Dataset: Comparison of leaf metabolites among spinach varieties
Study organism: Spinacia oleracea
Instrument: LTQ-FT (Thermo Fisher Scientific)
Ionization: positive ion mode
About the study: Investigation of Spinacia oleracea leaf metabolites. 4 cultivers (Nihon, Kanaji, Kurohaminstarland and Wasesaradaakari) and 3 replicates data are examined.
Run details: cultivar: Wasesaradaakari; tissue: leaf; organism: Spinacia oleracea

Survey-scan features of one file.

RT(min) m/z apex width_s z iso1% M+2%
43.12 1389.836 2.8e4 41 - - -
43.12 376.031 2.3e4 15 - - -
43.12 957.627 2.1e4 50 - - -
43.12 878.549 1.9e4 9 - - -
43.12 976.551 1.4e4 37 - - -
43.12 954.521 1.2e4 68 - - -
43.12 188.019 1.2e4 10 - - -
43.14 955.601 3.6e4 22 - - -
43.14 392.295 1.1e4 41 - - -
43.16 390.286 3.4e4 56 - - -
43.16 389.264 1.7e4 49 - - -
43.16 1387.824 1.7e4 24 - - -
43.16 260.186 1.6e4 25 - - -
43.16 757.575 1.5e4 25 - - -
43.16 189.018 1.3e4 22 - - -
43.16 758.575 1.3e4 6 - - -
43.19 778.571 3.6e4 72 1 47 -
43.19 378.029 1.7e4 43 - - -
43.19 382.029 1.6e4 55 - - -
43.19 843.459 8.8e3 6 - - -
43.21 778.449 1.0e4 24 - - -
43.21 1390.838 1.0e4 63 - - -
43.24 609.264 2.0e4 67 - - -
43.24 957.569 1.6e4 58 - - -
43.26 779.479 1.7e4 52 - - -
43.26 783.582 7.8e3 21 - - -
43.26 811.381 5.8e3 9 - - -
43.29 939.598 4.4e4 94 - - -
43.31 654.510 4.2e4 76 - - -
43.31 853.476 1.7e4 4 - - -
43.31 477.311 1.5e4 38 - - -
43.31 780.424 9.0e3 43 - - -
43.34 1120.732 1.9e4 80 - - -
43.34 780.629 1.1e4 19 - - -
43.34 780.436 9.8e3 47 - - -
43.36 775.503 1.9e4 56 - - -
43.36 726.361 1.1e4 24 - - -
43.36 390.760 9.1e3 10 - - -
43.36 378.046 8.1e3 13 - - -
43.39 937.545 1.7e4 35 - - -
43.39 260.189 1.5e4 10 - - -
43.39 786.563 7.4e3 7 - - -
43.39 392.283 6.7e3 18 - - -
43.41 778.476 4.0e4 69 - - -
43.41 937.637 1.0e4 49 - - -
43.41 1118.660 7.6e3 12 - - -
43.41 778.428 7.0e3 29 - - -
43.43 389.271 3.0e4 41 2 50 -
43.43 655.514 2.0e4 73 - - -
43.43 394.336 1.3e4 15 - - -
43.46 236.184 4.2e4 37 - - -
43.46 389.260 1.9e4 34 2 53 -
43.46 249.206 1.9e4 58 - - -
43.46 541.282 1.8e4 24 - - -
43.46 1380.112 1.4e4 12 - - -
43.46 938.547 1.3e4 21 - - -
43.46 389.762 1.2e4 38 - - -
43.48 956.565 2.5e4 12 - - -
43.48 378.029 2.2e4 19 - - -
43.48 306.743 1.9e4 53 - - -
43.48 853.144 1.5e4 68 - - -
43.48 1133.746 1.4e4 15 - - -
43.48 746.571 1.2e4 16 - - -
43.48 260.177 1.0e4 25 - - -
43.48 955.668 9.8e3 56 - - -
43.48 392.301 7.7e3 18 - - -
43.51 390.781 3.5e4 37 - - -
43.51 777.544 3.4e4 82 - - -
43.51 757.527 2.3e4 53 - - -
43.51 142.097 2.0e4 16 - - -
43.51 260.188 1.1e4 39 - - -
43.53 390.260 1.6e4 68 - - -
43.53 779.479 1.5e4 25 - - -
43.53 306.745 9.6e3 21 - - -
43.53 810.881 6.9e3 18 - - -
43.56 957.068 2.7e4 62 - - -
43.56 390.769 2.4e4 28 - - -
43.56 955.571 2.1e4 77 - - -
43.56 756.527 1.9e4 18 - - -
43.56 389.279 1.6e4 44 - - -
43.56 776.505 1.2e4 52 - - -
43.56 775.568 9.2e3 44 - - -
43.58 975.548 2.1e4 61 - - -
43.58 1495.688 1.7e4 60 - - -
43.58 878.549 1.5e4 9 - - -
43.58 785.623 8.6e3 25 - - -
43.61 1386.818 1.4e4 21 - - -
43.63 782.593 9.5e3 91 - - -
43.68 142.097 1.9e4 22 - - -
43.68 306.737 7.5e3 25 - - -
43.70 488.773 3.1e4 68 - - -
43.70 780.479 3.0e4 13 - - -
43.70 394.323 1.1e4 18 - - -
43.70 376.024 6.1e3 28 - - -
43.73 376.042 3.4e4 13 - - -
43.73 378.028 2.0e4 18 - - -
43.73 968.634 1.7e4 25 - - -
43.73 781.608 1.4e4 47 - - -
43.73 784.522 1.4e4 33 1 63 -
43.73 780.624 1.3e4 16 - - -
43.73 188.020 1.1e4 15 - - -
43.73 755.546 9.4e3 15 - - -
43.73 780.642 7.7e3 13 - - -
43.75 955.525 8.1e3 15 - - -
43.78 1279.214 1.5e4 21 - - -
43.80 775.554 1.6e4 21 - - -
43.80 784.619 1.5e4 78 - - -
43.80 753.529 1.2e4 18 - - -
43.80 614.508 8.2e3 51 - - -
43.83 756.587 1.0e4 15 - - -
43.85 390.272 4.7e4 134 - - -
43.85 392.295 1.9e4 16 - - -
43.85 782.592 8.8e3 12 - - -
43.85 389.778 6.9e3 19 - - -
43.88 758.575 1.4e4 22 - - -
43.90 390.781 3.1e4 32 - - -
43.90 785.554 2.6e4 115 - - -
43.90 959.572 1.4e4 31 - - -
43.90 937.635 8.7e3 15 - - -
43.93 752.524 3.2e4 113 - - -
43.93 776.526 1.2e4 7 - - -
43.93 938.546 6.1e3 9 - - -
43.95 522.356 3.4e4 14 - - -
43.95 742.539 3.0e4 111 1 38 -
43.95 235.183 5.8e3 12 - - -
43.98 376.031 2.3e4 25 - - -
44.00 376.042 2.4e4 14 - - -
44.00 775.568 7.1e3 21 - - -
44.05 775.523 1.6e4 26 - - -
44.08 142.097 1.8e4 16 - - -
44.08 786.554 8.0e3 20 - - -
44.10 785.622 1.1e4 30 - - -
44.10 389.278 6.5e3 9 - - -
44.13 390.286 2.0e4 46 - - -
44.13 595.473 9.7e3 11 - - -
44.13 390.258 7.1e3 31 - - -
44.13 613.512 6.1e3 14 - - -
44.16 954.641 2.7e4 27 - - -
44.16 266.232 2.7e4 9 - - -
44.16 376.031 2.2e4 11 - - -
44.16 955.598 1.8e4 11 - - -
44.16 614.496 1.4e4 13 - - -
44.18 389.272 1.6e4 30 - - -
44.18 878.048 1.1e4 24 2 116 -
44.21 954.520 8.5e3 24 - - -
44.24 376.042 3.2e4 9 - - -
44.24 1132.741 1.8e4 88 - - -
44.24 811.920 1.6e4 105 - - -
44.24 753.527 1.4e4 17 - - -
44.24 783.529 5.4e3 17 - - -
44.26 1103.702 1.5e4 21 - - -
44.26 758.572 1.4e4 53 - - -
44.26 609.190 8.3e3 9 - - -
44.29 956.565 1.3e4 22 - - -
44.29 756.528 1.1e4 51 - - -
44.29 380.041 5.4e3 11 - - -
44.31 142.097 1.8e4 16 - - -
44.31 260.183 8.8e3 13 - - -
44.31 540.622 6.5e3 29 - - -
44.31 613.446 6.5e3 11 - - -
44.31 390.260 5.8e3 42 - - -
44.31 937.633 5.0e3 26 - - -
44.34 376.031 2.0e4 11 - - -
44.34 394.317 9.2e3 16 - - -
44.34 477.311 8.2e3 19 - - -
44.37 781.495 1.9e4 24 1 35 -
44.37 249.206 1.3e4 42 - - -
44.37 655.513 8.7e3 8 - - -
44.40 390.773 1.3e4 35 - - -
44.40 871.574 9.7e3 27 - - -
44.40 714.481 3.9e3 11 - - -
44.42 390.781 2.2e4 48 - - -
44.42 380.025 5.5e3 45 - - -
44.45 817.514 1.0e4 34 - - -
44.45 188.019 8.6e3 15 - - -
44.45 810.937 7.6e3 16 - - -
44.48 327.271 6.8e3 14 - - -
44.48 1118.660 6.3e3 21 - - -
44.50 379.038 3.8e4 11 - - -
44.50 378.029 1.9e4 50 - - -
44.50 968.632 8.9e3 13 - - -
44.50 617.515 7.4e3 18 - - -
44.53 266.233 2.9e4 29 - - -
44.53 376.031 2.2e4 26 - - -
44.53 392.283 7.8e3 27 - - -
44.53 189.018 7.8e3 11 - - -
44.53 304.644 7.7e3 11 - - -
44.53 781.606 6.3e3 14 - - -
44.53 338.342 5.4e3 11 - - -
44.56 780.613 8.1e3 32 - - -
44.59 622.274 1.2e4 18 - - -
44.59 389.271 9.0e3 27 - - -
44.59 614.471 6.6e3 14 - - -
44.61 778.524 2.7e4 27 - - -
44.61 743.542 1.5e4 25 - - -
44.61 746.570 1.0e4 26 - - -
44.61 392.294 7.5e3 21 - - -
44.61 785.526 5.0e3 13 - - -
44.61 376.022 4.7e3 14 - - -
44.64 658.416 1.2e4 11 - - -
